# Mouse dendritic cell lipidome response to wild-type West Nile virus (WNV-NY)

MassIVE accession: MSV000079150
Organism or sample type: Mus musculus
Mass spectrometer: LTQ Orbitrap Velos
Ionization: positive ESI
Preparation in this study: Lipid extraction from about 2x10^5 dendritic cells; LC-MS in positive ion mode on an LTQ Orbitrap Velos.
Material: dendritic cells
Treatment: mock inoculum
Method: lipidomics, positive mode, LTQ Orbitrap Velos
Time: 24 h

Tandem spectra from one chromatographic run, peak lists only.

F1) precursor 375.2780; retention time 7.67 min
m=94.1035 h=7; m=108.0455 h=10; m=135.1078 h=8; m=263.0492 h=11; m=342.3481 h=8; m=343.1097 h=28; m=344.1205 h=10; m=357.1266 h=100; m=358.1322 h=52; m=360.1137 h=17

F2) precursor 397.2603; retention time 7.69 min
m=229.2212 h=15; m=325.3117 h=18; m=334.1670 h=17; m=337.3882 h=14; m=351.3745 h=18; m=352.2141 h=13; m=361.3268 h=24; m=365.2856 h=12; m=379.2280 h=100; m=380.3452 h=33

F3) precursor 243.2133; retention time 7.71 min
m=131.1043 h=34; m=145.1008 h=28; m=147.1844 h=37; m=159.1078 h=42; m=161.1709 h=45; m=173.2065 h=94; m=187.1923 h=100; m=201.1534 h=27; m=215.1237 h=26; m=225.0768 h=51

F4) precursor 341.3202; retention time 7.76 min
m=95.0865 h=18; m=109.1016 h=10; m=157.8629 h=9; m=197.1555 h=15; m=207.1045 h=16; m=235.0984 h=25; m=267.1237 h=15; m=287.2221 h=15; m=324.9888 h=22; m=341.3186 h=100

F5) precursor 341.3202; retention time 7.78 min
m=253.1606 h=27; m=267.1353 h=78; m=269.2289 h=51; m=278.2233 h=38; m=285.1707 h=47; m=295.1723 h=18; m=309.2892 h=26; m=313.2301 h=18; m=323.1743 h=100; m=324.1194 h=17

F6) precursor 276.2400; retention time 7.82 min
m=135.1364 h=4; m=161.1904 h=10; m=175.1018 h=5; m=241.2135 h=25; m=258.1791 h=16; m=259.1822 h=100

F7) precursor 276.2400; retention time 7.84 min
m=149.1015 h=6; m=175.1835 h=8; m=231.1376 h=4; m=241.2551 h=29; m=258.1608 h=16; m=259.1938 h=100

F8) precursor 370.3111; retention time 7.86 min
m=253.9689 h=10; m=307.2511 h=18; m=325.1474 h=100; m=328.1903 h=40; m=329.0225 h=69; m=334.1105 h=10; m=335.1529 h=22; m=338.3420 h=12; m=352.3325 h=60; m=353.2180 h=30

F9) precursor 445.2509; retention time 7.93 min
m=385.2172 h=6; m=399.3149 h=8; m=427.3228 h=18; m=429.0094 h=100; m=437.4100 h=6

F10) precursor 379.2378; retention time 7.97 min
m=240.1850 h=5; m=285.1885 h=7; m=286.1905 h=22; m=294.9568 h=5; m=298.2266 h=29; m=316.2383 h=16; m=326.2234 h=16; m=344.2331 h=100; m=362.2424 h=22; m=379.2325 h=20

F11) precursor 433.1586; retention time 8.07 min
m=215.0821 h=10; m=223.0502 h=11; m=245.0465 h=14; m=279.0618 h=38; m=320.9564 h=61; m=322.8932 h=19; m=335.2886 h=8; m=377.0912 h=100; m=388.2364 h=7; m=415.1770 h=9

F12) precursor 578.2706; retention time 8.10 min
m=128.0495 h=7; m=369.2500 h=9; m=520.2631 h=21; m=522.2393 h=20; m=560.2357 h=100; m=561.2078 h=14; m=565.4468 h=4; m=578.2718 h=70

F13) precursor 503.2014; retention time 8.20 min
m=315.0420 h=18; m=369.1860 h=4; m=391.0739 h=5; m=447.1376 h=100; m=503.2002 h=75

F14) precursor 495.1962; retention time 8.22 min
m=127.0166 h=10; m=179.0486 h=10; m=181.0277 h=27; m=195.0435 h=11; m=209.0594 h=7; m=283.1120 h=16; m=313.1228 h=44; m=369.1861 h=90; m=439.1324 h=100; m=495.1950 h=90

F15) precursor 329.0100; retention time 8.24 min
m=98.9851 h=100; m=174.9937 h=28; m=176.9906 h=11; m=187.1128 h=4; m=252.9989 h=4; m=268.2661 h=7

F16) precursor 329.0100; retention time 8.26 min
m=175.0496 h=11; m=187.1279 h=9; m=250.9581 h=46; m=252.9659 h=100; m=257.2455 h=8; m=268.3080 h=8; m=269.2943 h=4; m=311.2608 h=17

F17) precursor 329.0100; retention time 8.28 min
m=175.0708 h=10; m=176.9639 h=5; m=187.1574 h=5; m=250.9057 h=46; m=252.9662 h=100; m=257.2708 h=9; m=268.2985 h=9; m=269.1657 h=5; m=311.1639 h=20

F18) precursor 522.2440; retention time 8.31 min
m=303.1423 h=78; m=304.1449 h=13; m=451.2641 h=13; m=477.0973 h=7; m=477.8928 h=11; m=480.2724 h=100; m=493.3328 h=14; m=504.1909 h=24; m=505.2865 h=24; m=513.1979 h=11

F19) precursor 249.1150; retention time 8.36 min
m=149.1393 h=15; m=163.2002 h=10; m=179.1317 h=12; m=189.1424 h=11; m=193.1306 h=25; m=207.1588 h=9; m=217.0720 h=100; m=221.2719 h=17; m=231.1295 h=77; m=232.0898 h=41

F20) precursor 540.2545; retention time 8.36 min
m=283.1122 h=4; m=313.1224 h=9; m=369.1860 h=27; m=439.1324 h=45; m=495.1951 h=100

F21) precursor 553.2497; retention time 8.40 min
m=495.2152 h=100; m=508.4123 h=4; m=521.2260 h=6; m=535.2187 h=13; m=535.8967 h=6

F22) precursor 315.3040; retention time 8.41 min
m=170.9287 h=20; m=183.0438 h=20; m=187.0760 h=27; m=187.1136 h=100; m=255.1738 h=22; m=264.1186 h=20; m=269.1933 h=28; m=297.2209 h=30; m=298.2185 h=63; m=309.3277 h=23

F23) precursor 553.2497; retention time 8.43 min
m=495.2199 h=100; m=535.3817 h=14

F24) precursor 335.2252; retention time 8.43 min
m=149.0244 h=100; m=204.0721 h=18; m=221.2561 h=19; m=265.1348 h=22; m=276.7415 h=18; m=279.1257 h=29; m=300.8180 h=21; m=317.2643 h=41; m=319.0492 h=18; m=331.8965 h=16

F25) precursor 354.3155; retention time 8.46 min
m=103.0763 h=100; m=163.1330 h=7; m=267.0069 h=6; m=276.7942 h=5; m=285.0121 h=38; m=330.9233 h=10

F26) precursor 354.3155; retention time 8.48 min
m=103.0542 h=100; m=175.0567 h=59; m=266.9326 h=27; m=282.1428 h=7; m=296.2179 h=8; m=309.2011 h=35; m=310.1834 h=10; m=325.0801 h=8; m=336.2406 h=48; m=337.3263 h=62

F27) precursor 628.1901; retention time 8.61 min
m=423.0043 h=11; m=555.1000 h=52; m=611.1627 h=100

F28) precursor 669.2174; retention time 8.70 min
m=311.3016 h=28; m=538.2023 h=30; m=541.5040 h=37; m=584.2408 h=28; m=603.3107 h=28; m=613.1815 h=54; m=624.4814 h=32; m=625.6423 h=27; m=651.0862 h=100; m=660.1741 h=28

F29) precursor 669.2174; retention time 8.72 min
m=334.3539 h=39; m=440.5383 h=32; m=463.0634 h=84; m=471.2009 h=32; m=623.6860 h=45; m=624.4099 h=60; m=625.9393 h=46; m=641.0559 h=49; m=651.2235 h=100; m=652.6013 h=51

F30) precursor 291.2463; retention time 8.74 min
m=127.1502 h=5; m=151.2001 h=4; m=193.1686 h=5; m=235.2647 h=12; m=245.2517 h=9; m=249.1527 h=4; m=255.2713 h=11; m=263.0891 h=6; m=273.2633 h=100; m=274.2982 h=32

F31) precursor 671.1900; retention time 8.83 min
m=147.1180 h=6; m=163.0167 h=6; m=239.0487 h=5; m=423.0041 h=65; m=499.0370 h=11; m=525.0880 h=6; m=555.0998 h=100; m=611.1625 h=88

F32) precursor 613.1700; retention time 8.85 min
m=147.1180 h=4; m=148.1221 h=2; m=423.0037 h=13; m=424.0072 h=21; m=425.0085 h=39; m=501.0391 h=4; m=527.0936 h=3; m=556.1035 h=10; m=557.1047 h=49; m=613.1684 h=100

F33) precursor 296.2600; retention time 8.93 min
m=261.2169 h=10; m=278.2467 h=12; m=279.2032 h=100

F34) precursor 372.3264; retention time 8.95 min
m=156.0568 h=46; m=199.1120 h=46; m=258.1544 h=41; m=260.2534 h=22; m=323.1650 h=26; m=327.2386 h=73; m=336.3403 h=37; m=354.4055 h=56; m=355.2407 h=100; m=356.2001 h=55

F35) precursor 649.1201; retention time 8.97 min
m=259.1180 h=23; m=303.2253 h=43; m=603.7452 h=22; m=613.4003 h=49; m=614.5032 h=23; m=631.3344 h=100; m=632.2932 h=31; m=633.1343 h=30; m=639.6310 h=40; m=640.6349 h=27

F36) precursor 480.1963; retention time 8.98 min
m=117.0111 h=9; m=165.0327 h=15; m=321.0319 h=7; m=331.1334 h=60; m=339.0438 h=10; m=377.0948 h=42; m=387.1966 h=44; m=395.1049 h=100; m=433.1575 h=45; m=451.1680 h=60

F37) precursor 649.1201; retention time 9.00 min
m=259.1706 h=36; m=303.0770 h=48; m=442.3877 h=32; m=613.3853 h=28; m=614.4523 h=40; m=626.0958 h=36; m=630.4616 h=46; m=631.3566 h=100; m=632.2776 h=54; m=640.5004 h=51

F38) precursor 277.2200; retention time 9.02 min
m=135.1548 h=10; m=165.0994 h=92; m=179.1309 h=14; m=193.2326 h=12; m=221.2352 h=14; m=231.2044 h=100; m=241.2020 h=35; m=249.2947 h=13; m=259.2117 h=100; m=260.2096 h=37

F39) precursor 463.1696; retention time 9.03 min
m=147.1183 h=5; m=275.0108 h=36; m=351.0427 h=27; m=407.1062 h=100; m=463.1689 h=39

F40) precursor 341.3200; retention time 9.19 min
m=168.9937 h=75; m=227.9161 h=98; m=264.7038 h=80; m=341.3152 h=100

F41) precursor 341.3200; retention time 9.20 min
m=269.2855 h=7; m=276.9262 h=7; m=278.2490 h=92; m=279.3381 h=7; m=295.2737 h=19; m=296.2679 h=100; m=299.1639 h=11; m=323.2052 h=64; m=324.3119 h=11; m=325.2081 h=6

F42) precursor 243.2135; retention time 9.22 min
m=131.0281 h=22; m=133.0313 h=15; m=145.0640 h=33; m=147.0807 h=23; m=159.0827 h=43; m=161.0917 h=43; m=173.0593 h=100; m=187.1169 h=75; m=201.1445 h=37; m=215.1630 h=32

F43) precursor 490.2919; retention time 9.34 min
m=195.0455 h=42; m=340.2225 h=6; m=374.2226 h=6; m=427.3693 h=14; m=445.1704 h=36; m=454.2703 h=7; m=455.2930 h=10; m=472.2621 h=100; m=473.2487 h=66; m=474.3065 h=9

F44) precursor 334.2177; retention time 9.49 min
m=191.2002 h=10; m=227.2069 h=9; m=253.2026 h=6; m=274.2770 h=7; m=288.3135 h=12; m=299.3412 h=15; m=302.0998 h=8; m=316.2186 h=100; m=317.3194 h=35; m=319.1438 h=7

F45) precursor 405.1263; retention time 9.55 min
m=345.2057 h=7; m=349.0217 h=100; m=350.1057 h=6; m=387.1249 h=23

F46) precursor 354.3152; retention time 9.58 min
m=103.1154 h=86; m=175.0909 h=100; m=252.1766 h=16; m=253.3118 h=19; m=267.0843 h=64; m=309.2102 h=54; m=318.2639 h=20; m=322.2234 h=12; m=336.2762 h=48; m=337.1983 h=64

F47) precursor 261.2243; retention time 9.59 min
m=135.0863 h=8; m=149.1143 h=13; m=159.0938 h=5; m=161.1203 h=6; m=163.1219 h=17; m=173.1295 h=7; m=177.1557 h=7; m=187.1305 h=5; m=233.2260 h=6; m=243.1855 h=100

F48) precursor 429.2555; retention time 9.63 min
m=98.9851 h=100; m=149.0459 h=16; m=167.0567 h=10; m=175.1131 h=11; m=201.1293 h=7; m=208.9549 h=14; m=219.1399 h=97; m=225.0446 h=5; m=341.0201 h=17; m=359.0313 h=35

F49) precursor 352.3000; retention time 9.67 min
m=219.1134 h=14; m=264.0792 h=12; m=265.1634 h=23; m=292.1240 h=15; m=293.2002 h=17; m=306.2360 h=16; m=307.2899 h=24; m=316.2533 h=32; m=334.2726 h=68; m=335.2649 h=100

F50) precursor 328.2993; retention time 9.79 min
m=95.0869 h=40; m=97.9850 h=32; m=98.9853 h=93; m=134.0671 h=32; m=141.1748 h=29; m=169.9603 h=32; m=195.0379 h=100; m=200.9413 h=33; m=243.9234 h=29; m=311.1913 h=42

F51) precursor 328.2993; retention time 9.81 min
m=175.0374 h=10; m=187.0904 h=7; m=250.9877 h=43; m=252.1016 h=34; m=253.1094 h=100; m=254.1946 h=12; m=269.2667 h=15; m=283.2519 h=28; m=310.3647 h=36; m=311.2100 h=25

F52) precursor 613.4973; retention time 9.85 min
m=318.2260 h=100; m=354.9624 h=8; m=356.1088 h=4; m=357.1310 h=18; m=358.1133 h=13; m=555.8120 h=6; m=557.1701 h=34; m=577.4836 h=5; m=594.8249 h=6; m=595.7203 h=10

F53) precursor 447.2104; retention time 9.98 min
m=353.1426 h=64; m=391.1224 h=100

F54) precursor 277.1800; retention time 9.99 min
m=165.0562 h=9; m=221.1194 h=61; m=277.1824 h=100

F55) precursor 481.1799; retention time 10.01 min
m=395.0894 h=21; m=425.1050 h=63; m=451.1379 h=100

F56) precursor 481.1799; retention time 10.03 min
m=395.1371 h=22; m=425.1476 h=61; m=451.1784 h=100

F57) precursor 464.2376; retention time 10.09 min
m=228.9974 h=5; m=258.0806 h=18; m=408.0769 h=27; m=409.1071 h=6; m=419.3645 h=8; m=433.0999 h=11; m=435.1721 h=100; m=446.3024 h=20; m=447.2677 h=34; m=453.2549 h=10

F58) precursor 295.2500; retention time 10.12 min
m=180.0989 h=4; m=196.1374 h=11; m=197.1349 h=19; m=239.1136 h=8; m=242.1890 h=11; m=259.1916 h=13; m=260.1925 h=57; m=276.2741 h=12; m=277.2069 h=100; m=278.1659 h=83

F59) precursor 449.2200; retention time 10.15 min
m=165.0327 h=26; m=166.0360 h=10; m=242.0680 h=7; m=298.1312 h=12; m=353.1910 h=15; m=354.1943 h=70; m=355.1968 h=53; m=392.1505 h=34; m=393.1527 h=24; m=449.2163 h=100

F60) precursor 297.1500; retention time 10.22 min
m=221.0784 h=8; m=261.1914 h=9; m=262.2273 h=12; m=278.3059 h=7; m=279.2352 h=90; m=280.2226 h=100

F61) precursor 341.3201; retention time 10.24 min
m=205.2314 h=10; m=223.1339 h=28; m=251.1431 h=11; m=269.2014 h=6; m=277.1851 h=14; m=278.2236 h=100; m=281.2241 h=8; m=296.3063 h=8; m=323.2866 h=45; m=324.2046 h=8

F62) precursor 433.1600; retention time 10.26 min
m=215.1053 h=8; m=223.1063 h=8; m=244.9738 h=12; m=279.1379 h=33; m=318.9745 h=6; m=320.9633 h=76; m=322.9247 h=31; m=335.0993 h=6; m=377.1140 h=100; m=415.3849 h=5

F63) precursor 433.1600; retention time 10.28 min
m=215.0812 h=11; m=223.0515 h=12; m=245.0390 h=15; m=279.0566 h=30; m=318.9638 h=6; m=320.9311 h=85; m=322.8859 h=28; m=335.2112 h=7; m=377.0526 h=100; m=415.2614 h=9

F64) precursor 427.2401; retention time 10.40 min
m=265.2668 h=13; m=299.2086 h=8; m=355.2843 h=67; m=367.2280 h=9; m=381.2436 h=11; m=391.2758 h=8; m=395.1104 h=12; m=409.2643 h=100; m=410.3255 h=14; m=418.3755 h=9

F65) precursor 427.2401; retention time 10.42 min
m=243.1420 h=10; m=265.1467 h=16; m=283.2401 h=13; m=355.2299 h=38; m=382.4584 h=9; m=391.4291 h=14; m=395.2177 h=10; m=397.2668 h=9; m=409.2672 h=100; m=410.3164 h=37

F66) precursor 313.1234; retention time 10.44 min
m=83.0759 h=49; m=175.0149 h=19; m=227.0545 h=8; m=257.0823 h=100; m=295.1951 h=6; m=296.3387 h=4

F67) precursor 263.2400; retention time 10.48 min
m=109.0549 h=8; m=121.1345 h=5; m=123.1599 h=8; m=135.1122 h=6; m=149.1693 h=10; m=151.1841 h=5; m=165.1467 h=8; m=175.0866 h=11; m=189.1740 h=5; m=245.2237 h=100

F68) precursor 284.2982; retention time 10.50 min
m=186.1527 h=13; m=193.1737 h=13; m=222.9693 h=33; m=239.1875 h=17; m=249.2014 h=32; m=252.2303 h=29; m=253.2761 h=11; m=256.3064 h=22; m=267.2682 h=100; m=275.0273 h=15

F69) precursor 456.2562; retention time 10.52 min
m=373.1604 h=7; m=379.2351 h=9; m=393.2780 h=13; m=394.3006 h=14; m=410.2664 h=43; m=411.3163 h=21; m=412.4036 h=18; m=421.2793 h=6; m=438.3413 h=54; m=439.3083 h=100

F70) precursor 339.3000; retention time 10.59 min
m=210.1812 h=8; m=229.1743 h=5; m=276.2878 h=8; m=293.3275 h=9; m=294.2451 h=100; m=303.3194 h=5; m=307.2704 h=12; m=321.1965 h=47; m=322.3234 h=21; m=323.1997 h=9

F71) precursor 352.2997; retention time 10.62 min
m=109.0842 h=6; m=278.2387 h=5; m=279.8674 h=5; m=289.2310 h=6; m=294.3496 h=26; m=307.2156 h=15; m=316.1851 h=5; m=320.2952 h=8; m=334.2875 h=52; m=335.3671 h=100

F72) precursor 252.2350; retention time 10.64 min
m=138.1114 h=7; m=142.1729 h=6; m=165.9652 h=5; m=167.1031 h=6; m=175.0054 h=13; m=192.1477 h=19; m=224.1717 h=9; m=234.1753 h=56; m=235.2293 h=100; m=243.1712 h=14

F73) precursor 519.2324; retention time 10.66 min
m=233.0431 h=10; m=369.1960 h=8; m=463.1848 h=100; m=464.1801 h=13

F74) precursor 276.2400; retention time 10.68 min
m=161.0756 h=7; m=175.1206 h=7; m=241.1400 h=19; m=258.1796 h=12; m=259.1670 h=100

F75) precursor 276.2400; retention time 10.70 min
m=161.1240 h=7; m=175.1350 h=5; m=241.1892 h=18; m=258.2155 h=13; m=259.2035 h=100

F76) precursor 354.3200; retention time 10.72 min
m=103.0710 h=100; m=175.1921 h=44; m=266.9602 h=15; m=291.3521 h=5; m=298.1408 h=5; m=309.2736 h=7; m=318.2151 h=6; m=322.0945 h=5; m=336.2130 h=20; m=337.2638 h=55

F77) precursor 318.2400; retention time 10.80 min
m=75.0493 h=8; m=148.0974 h=8; m=194.1743 h=15; m=204.0514 h=9; m=273.2064 h=10; m=276.2798 h=8; m=286.7548 h=24; m=290.2507 h=12; m=300.2187 h=84; m=301.2995 h=100

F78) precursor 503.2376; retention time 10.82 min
m=281.0622 h=9; m=315.1159 h=79; m=353.1765 h=99; m=354.1573 h=6; m=371.1500 h=100; m=372.0933 h=8; m=447.1876 h=47; m=485.3463 h=18; m=486.3815 h=30

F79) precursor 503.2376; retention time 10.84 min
m=315.1714 h=43; m=353.2102 h=82; m=354.2377 h=8; m=371.2359 h=100; m=372.2529 h=9; m=447.2782 h=34; m=458.4503 h=7; m=459.9956 h=5; m=485.2477 h=18; m=486.3682 h=35

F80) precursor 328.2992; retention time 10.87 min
m=175.0081 h=12; m=250.9429 h=61; m=252.0851 h=21; m=252.9730 h=100; m=254.2115 h=15; m=272.1342 h=9; m=283.3036 h=21; m=293.3425 h=7; m=310.2270 h=17; m=311.1733 h=60

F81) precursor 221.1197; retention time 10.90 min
m=143.0080 h=10; m=149.0816 h=5; m=161.1483 h=12; m=163.1233 h=12; m=165.1228 h=66; m=175.1202 h=31; m=179.0962 h=55; m=193.0560 h=17; m=203.1920 h=100; m=203.9785 h=5

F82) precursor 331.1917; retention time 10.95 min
m=174.9462 h=9; m=244.1694 h=27; m=252.9791 h=39; m=255.0682 h=23; m=271.2731 h=12; m=274.1556 h=18; m=275.1837 h=100; m=285.2597 h=9; m=313.1638 h=33; m=314.1662 h=7

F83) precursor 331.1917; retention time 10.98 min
m=177.0677 h=4; m=244.2163 h=12; m=252.9661 h=27; m=255.0101 h=21; m=274.2307 h=4; m=275.1224 h=100; m=313.2768 h=42

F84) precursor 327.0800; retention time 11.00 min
m=174.9937 h=13; m=250.9765 h=100; m=253.1940 h=24; m=282.2602 h=6; m=309.1552 h=15; m=310.2472 h=12; m=327.0758 h=52

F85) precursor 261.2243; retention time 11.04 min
m=135.0555 h=10; m=147.0872 h=6; m=149.0956 h=13; m=159.1643 h=5; m=161.1754 h=8; m=163.1177 h=16; m=173.0792 h=7; m=177.1373 h=9; m=181.0640 h=6; m=243.1885 h=100

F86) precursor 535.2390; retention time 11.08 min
m=463.9511 h=14; m=467.2313 h=48; m=491.1802 h=17; m=492.1865 h=16; m=499.1334 h=17; m=503.2419 h=62; m=516.4764 h=39; m=517.3325 h=100; m=518.1338 h=53; m=519.1504 h=62

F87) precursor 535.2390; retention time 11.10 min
m=195.1070 h=31; m=467.1913 h=88; m=477.3564 h=41; m=503.1945 h=33; m=507.2864 h=53; m=516.7485 h=87; m=517.3682 h=100; m=518.2866 h=47; m=519.2697 h=72; m=526.2850 h=56

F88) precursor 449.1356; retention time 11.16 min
m=99.0035 h=17; m=196.9773 h=22; m=239.0182 h=5; m=242.9861 h=6; m=257.0107 h=7; m=313.1150 h=6; m=335.1924 h=5; m=337.0184 h=21; m=369.1741 h=20; m=393.0609 h=100

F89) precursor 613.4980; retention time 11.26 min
m=318.2705 h=100; m=356.1313 h=43; m=357.0327 h=48; m=358.1174 h=75; m=359.1042 h=27; m=554.1060 h=24; m=557.2628 h=38; m=568.2150 h=25; m=595.2176 h=44; m=596.3187 h=65

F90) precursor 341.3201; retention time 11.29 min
m=95.0867 h=74; m=109.0658 h=52; m=109.1018 h=62; m=151.1131 h=88; m=165.1288 h=67; m=180.1393 h=61; m=182.1189 h=76; m=196.1346 h=53; m=249.2233 h=100; m=324.9906 h=67

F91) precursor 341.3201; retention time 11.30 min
m=182.0488 h=27; m=196.0215 h=23; m=275.1872 h=5; m=278.1770 h=100; m=293.1486 h=71; m=294.2523 h=9; m=295.3216 h=5; m=296.2061 h=18; m=323.1953 h=55; m=324.1683 h=26

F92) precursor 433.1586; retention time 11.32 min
m=215.0794 h=10; m=222.9969 h=12; m=244.9472 h=15; m=279.0977 h=30; m=320.9744 h=48; m=322.9733 h=5; m=335.1278 h=6; m=377.1194 h=100; m=415.1457 h=5

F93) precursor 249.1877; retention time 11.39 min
m=139.1196 h=13; m=153.0589 h=18; m=167.1441 h=15; m=179.1119 h=11; m=189.2196 h=32; m=193.0800 h=28; m=203.2371 h=78; m=207.0987 h=22; m=213.1864 h=10; m=231.1652 h=100

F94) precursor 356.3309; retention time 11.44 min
m=171.1707 h=28; m=268.0289 h=39; m=269.0038 h=30; m=274.1593 h=48; m=299.2556 h=38; m=310.2019 h=24; m=311.2235 h=52; m=324.2120 h=45; m=338.1668 h=100; m=339.1964 h=97

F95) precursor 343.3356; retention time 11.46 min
m=243.1273 h=18; m=253.2740 h=6; m=271.2139 h=11; m=280.2630 h=100; m=282.9461 h=5; m=297.3033 h=5; m=307.3056 h=5; m=313.1289 h=10; m=325.2025 h=22

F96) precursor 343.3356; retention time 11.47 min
m=243.2032 h=15; m=253.3061 h=5; m=271.1429 h=13; m=280.2642 h=100; m=298.2403 h=10; m=311.2067 h=4; m=313.1534 h=7; m=325.2569 h=24; m=326.2244 h=8

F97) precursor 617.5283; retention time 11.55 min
m=320.3268 h=78; m=418.1868 h=45; m=536.1409 h=22; m=573.9590 h=26; m=581.6701 h=50; m=582.5504 h=27; m=599.4119 h=92; m=600.5148 h=100; m=601.3453 h=34; m=608.7814 h=38

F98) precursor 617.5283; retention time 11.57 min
m=377.1082 h=17; m=418.1951 h=23; m=532.3121 h=19; m=553.4077 h=16; m=557.2894 h=17; m=573.2990 h=16; m=581.9774 h=23; m=585.3569 h=57; m=599.3391 h=100; m=600.3942 h=83

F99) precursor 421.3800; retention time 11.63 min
m=222.1209 h=100; m=321.2469 h=5; m=376.2642 h=18; m=389.3071 h=7; m=393.0896 h=16; m=394.6649 h=6; m=403.3729 h=37; m=404.2447 h=20; m=413.4216 h=5

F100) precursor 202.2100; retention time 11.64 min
m=102.0918 h=1; m=202.2089 h=100

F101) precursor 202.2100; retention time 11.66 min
m=86.0288 h=17; m=89.1181 h=33; m=101.0938 h=27; m=102.1237 h=100; m=104.1351 h=10; m=113.1070 h=17; m=130.0989 h=9

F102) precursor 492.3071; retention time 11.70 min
m=194.9402 h=100; m=293.1114 h=18; m=407.8209 h=11; m=432.3270 h=21; m=436.2612 h=11; m=447.2844 h=98; m=456.3933 h=16; m=474.1986 h=57; m=475.3254 h=56; m=483.6723 h=26

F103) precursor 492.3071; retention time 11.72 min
m=194.9697 h=78; m=286.1847 h=14; m=293.1050 h=20; m=429.2855 h=17; m=432.2997 h=24; m=447.3016 h=100; m=456.4004 h=11; m=474.4248 h=35; m=475.4550 h=32; m=484.2692 h=21

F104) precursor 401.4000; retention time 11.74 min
m=200.1636 h=61; m=201.1587 h=30; m=202.2247 h=39; m=339.2576 h=75; m=341.2657 h=37; m=355.3528 h=71; m=356.2755 h=44; m=357.2729 h=68; m=383.2480 h=100; m=384.1548 h=68

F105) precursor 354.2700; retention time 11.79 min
m=103.0763 h=100; m=163.1338 h=6; m=175.1347 h=4; m=282.2159 h=5; m=285.0121 h=7; m=354.2750 h=10

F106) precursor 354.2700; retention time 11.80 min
m=103.1256 h=100; m=175.0640 h=68; m=266.9162 h=26; m=282.2202 h=49; m=295.2089 h=9; m=309.0171 h=25; m=318.2811 h=14; m=336.2809 h=39; m=337.2787 h=38; m=354.2661 h=10

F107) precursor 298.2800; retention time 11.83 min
m=226.1957 h=11; m=245.1580 h=5; m=263.1907 h=18; m=280.2174 h=100; m=281.2069 h=26

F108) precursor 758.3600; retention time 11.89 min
m=259.0661 h=22; m=281.0810 h=72; m=429.1335 h=42; m=431.1300 h=22; m=503.2232 h=35; m=654.8573 h=25; m=698.1021 h=27; m=706.9832 h=100; m=740.3632 h=63; m=741.5000 h=23

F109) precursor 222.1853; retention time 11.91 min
m=108.9884 h=2; m=135.8587 h=2; m=173.8087 h=2; m=190.1242 h=13; m=209.2621 h=2; m=222.1846 h=100

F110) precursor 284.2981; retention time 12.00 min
m=127.1184 h=9; m=208.1718 h=6; m=222.9226 h=11; m=239.2049 h=11; m=240.2138 h=6; m=249.2510 h=10; m=252.2466 h=8; m=256.2823 h=51; m=266.2637 h=73; m=267.1836 h=100

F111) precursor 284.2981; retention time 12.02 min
m=133.0975 h=6; m=158.1710 h=6; m=207.2389 h=7; m=223.0572 h=13; m=225.2087 h=5; m=231.2858 h=11; m=239.2707 h=12; m=256.2770 h=35; m=266.2049 h=100; m=267.2027 h=87

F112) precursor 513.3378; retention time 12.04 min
m=225.1792 h=17; m=327.1483 h=19; m=387.2646 h=32; m=439.3661 h=19; m=455.2861 h=25; m=469.4850 h=24; m=481.3500 h=19; m=495.4150 h=56; m=496.3502 h=100; m=497.3871 h=15

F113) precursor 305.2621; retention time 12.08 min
m=89.0471 h=15; m=133.0487 h=10; m=151.0600 h=71; m=179.1003 h=28; m=243.2748 h=13; m=259.1859 h=14; m=263.0020 h=12; m=277.1630 h=12; m=287.1943 h=100; m=288.2419 h=34

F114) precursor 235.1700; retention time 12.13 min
m=135.1313 h=5; m=179.0822 h=23; m=192.9888 h=11; m=217.1591 h=100

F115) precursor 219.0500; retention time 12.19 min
m=89.0426 h=8; m=135.0184 h=18; m=140.9345 h=76; m=149.1794 h=22; m=161.0635 h=7; m=163.1963 h=33; m=175.2161 h=21; m=177.9693 h=8; m=191.1851 h=48; m=201.2093 h=100

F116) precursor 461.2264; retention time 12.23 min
m=353.2340 h=100; m=405.1910 h=97

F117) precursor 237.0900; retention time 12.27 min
m=116.9691 h=100; m=134.9798 h=14; m=195.0379 h=95

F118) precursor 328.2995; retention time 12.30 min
m=98.9851 h=100; m=147.9410 h=17; m=154.0741 h=39; m=234.0403 h=42; m=252.0527 h=20; m=267.7774 h=18; m=293.9307 h=14; m=312.2341 h=56; m=317.0623 h=15
